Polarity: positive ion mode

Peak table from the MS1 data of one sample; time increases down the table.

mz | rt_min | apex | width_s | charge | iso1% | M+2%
434.157 | 2.50 | 2.4e1 | 4 | - | - | -
111.022 | 2.50 | 2.1e1 | 12 | - | - | -
154.969 | 2.50 | 6.1e0 | 4 | - | - | -
143.964 | 2.54 | 8.6e0 | 5 | - | - | -
110.016 | 2.54 | 7.1e0 | 6 | - | - | -
156.965 | 2.55 | 8.1e0 | 4 | - | - | -
131.048 | 2.56 | 2.0e1 | 3 | - | - | -
159.961 | 2.56 | 9.1e0 | 5 | - | - | -
194.112 | 2.56 | 3.0e0 | 3 | - | - | -
141.013 | 2.58 | 4.1e0 | 6 | - | - | -
213.032 | 2.58 | 4.1e0 | 3 | - | - | -
137.063 | 2.59 | 1.5e1 | 4 | - | - | -
143.958 | 2.59 | 9.1e0 | 7 | - | - | -
102.010 | 2.59 | 4.1e0 | 7 | - | - | -
179.077 | 2.60 | 1.2e1 | 4 | - | - | -
114.971 | 2.60 | 1.1e1 | 21 | - | - | -
452.172 | 2.60 | 2.6e1 | 4 | - | - | -
332.185 | 2.62 | 1.2e1 | 4 | - | - | -
100.505 | 2.62 | 9.1e0 | 3 | - | - | -
169.049 | 2.65 | 1.2e1 | 3 | - | - | -
124.958 | 2.65 | 4.1e0 | 5 | - | - | -
117.942 | 2.66 | 1.0e1 | 3 | - | - | -
371.014 | 2.66 | 2.1e1 | 2 | - | - | -
195.123 | 2.67 | 1.8e1 | 3 | - | - | -
100.007 | 2.67 | 4.1e0 | 4 | - | - | -
169.982 | 2.68 | 6.4e0 | 4 | - | - | -
100.505 | 2.70 | 9.1e0 | 3 | - | - | -
233.152 | 2.71 | 1.1e1 | 4 | - | - | -
126.949 | 2.71 | 4.1e0 | 4 | - | - | -
308.097 | 2.71 | 1.6e1 | 7 | - | - | -
414.236 | 2.71 | 3.0e0 | 3 | - | - | -
241.887 | 2.72 | 6.1e0 | 5 | - | - | -
201.120 | 2.73 | 1.1e1 | 6 | - | - | -
112.018 | 2.73 | 6.1e0 | 5 | - | - | -
102.092 | 2.74 | 3.0e0 | 4 | - | - | -
132.102 | 2.75 | 5.1e0 | 3 | - | - | -
158.076 | 2.77 | 6.2e0 | 4 | - | - | -
195.941 | 2.77 | 3.0e0 | 3 | - | - | -
259.043 | 2.78 | 1.1e1 | 3 | - | - | -
116.070 | 2.78 | 6.1e0 | 3 | - | - | -
110.020 | 2.79 | 1.3e1 | 3 | - | - | -
100.505 | 2.79 | 7.1e0 | 3 | - | - | -
139.986 | 2.79 | 4.1e0 | 4 | - | - | -
114.974 | 2.80 | 1.6e1 | 3 | - | - | -
128.952 | 2.81 | 4.2e1 | 19 | - | - | -
143.964 | 2.81 | 9.5e0 | 5 | - | - | -
112.021 | 2.82 | 9.9e0 | 6 | - | - | -
100.508 | 2.82 | 9.1e0 | 3 | - | - | -
111.979 | 2.83 | 1.1e1 | 5 | - | - | -
313.920 | 2.83 | 3.0e0 | 4 | - | - | -
112.959 | 2.84 | 9.1e0 | 4 | - | - | -
102.014 | 2.85 | 7.1e0 | 3 | - | - | -
115.962 | 2.85 | 6.6e0 | 3 | - | - | -
139.027 | 2.86 | 4.1e0 | 5 | - | - | -
110.018 | 2.87 | 1.0e1 | 8 | - | - | -
112.016 | 2.87 | 9.1e0 | 7 | - | - | -
117.939 | 2.88 | 9.9e0 | 5 | - | - | -
185.005 | 2.88 | 3.0e0 | 4 | - | - | -
128.956 | 2.89 | 3.5e1 | 8 | - | - | -
112.962 | 2.89 | 1.0e1 | 4 | - | - | -
147.969 | 2.89 | 6.1e0 | 4 | - | - | -
129.955 | 2.89 | 4.1e0 | 6 | - | - | -
215.987 | 2.89 | 3.0e0 | 3 | - | - | -
186.958 | 2.91 | 3.0e1 | 7 | - | - | -
202.945 | 2.91 | 6.1e0 | 5 | - | - | -
186.961 | 2.92 | 2.9e1 | 6 | - | - | -
208.947 | 2.92 | 6.1e0 | 4 | - | - | -
114.074 | 2.92 | 3.0e0 | 3 | - | - | -
343.209 | 2.93 | 4.1e0 | 5 | - | - | -
229.158 | 2.93 | 1.7e1 | 6 | - | - | -
114.968 | 2.95 | 9.1e0 | 4 | - | - | -
111.983 | 2.97 | 1.1e1 | 6 | - | - | -
111.519 | 2.97 | 4.8e0 | 5 | - | - | -
127.081 | 2.97 | 4.1e0 | 4 | - | - | -
423.217 | 2.97 | 3.0e0 | 5 | - | - | -
130.967 | 2.98 | 4.2e1 | 5 | - | - | -
391.278 | 2.98 | 3.0e0 | 4 | - | - | -
163.101 | 2.99 | 5.1e0 | 6 | - | - | -
330.209 | 3.00 | 5.1e0 | 6 | - | - | -
116.072 | 3.00 | 4.3e0 | 4 | - | - | -
130.011 | 3.01 | 1.2e1 | 5 | - | - | -
139.990 | 3.02 | 9.3e0 | 7 | - | - | -
261.138 | 3.03 | 7.7e0 | 8 | - | - | -
128.955 | 3.04 | 3.9e1 | 6 | - | - | -
117.935 | 3.04 | 9.9e0 | 5 | - | - | -
186.954 | 3.06 | 2.6e1 | 4 | - | - | -
111.021 | 3.06 | 2.4e1 | 21 | - | - | -
156.968 | 3.06 | 1.0e1 | 4 | - | - | -
158.004 | 3.08 | 2.2e1 | 15 | - | - | -
110.019 | 3.08 | 1.3e1 | 11 | - | - | -
456.033 | 3.09 | 9.1e0 | 4 | - | - | -
331.196 | 3.09 | 5.1e0 | 4 | - | - | -
253.120 | 3.09 | 3.6e1 | 3 | - | - | -
114.970 | 3.09 | 1.3e1 | 8 | - | - | -
464.152 | 3.09 | 8.1e0 | 5 | - | - | -
128.952 | 3.11 | 3.8e1 | 10 | - | - | -
139.029 | 3.12 | 8.1e0 | 3 | - | - | -
114.975 | 3.13 | 7.1e0 | 4 | - | - | -
435.157 | 3.13 | 3.0e0 | 4 | - | - | -
229.157 | 3.14 | 3.8e1 | 6 | - | - | -
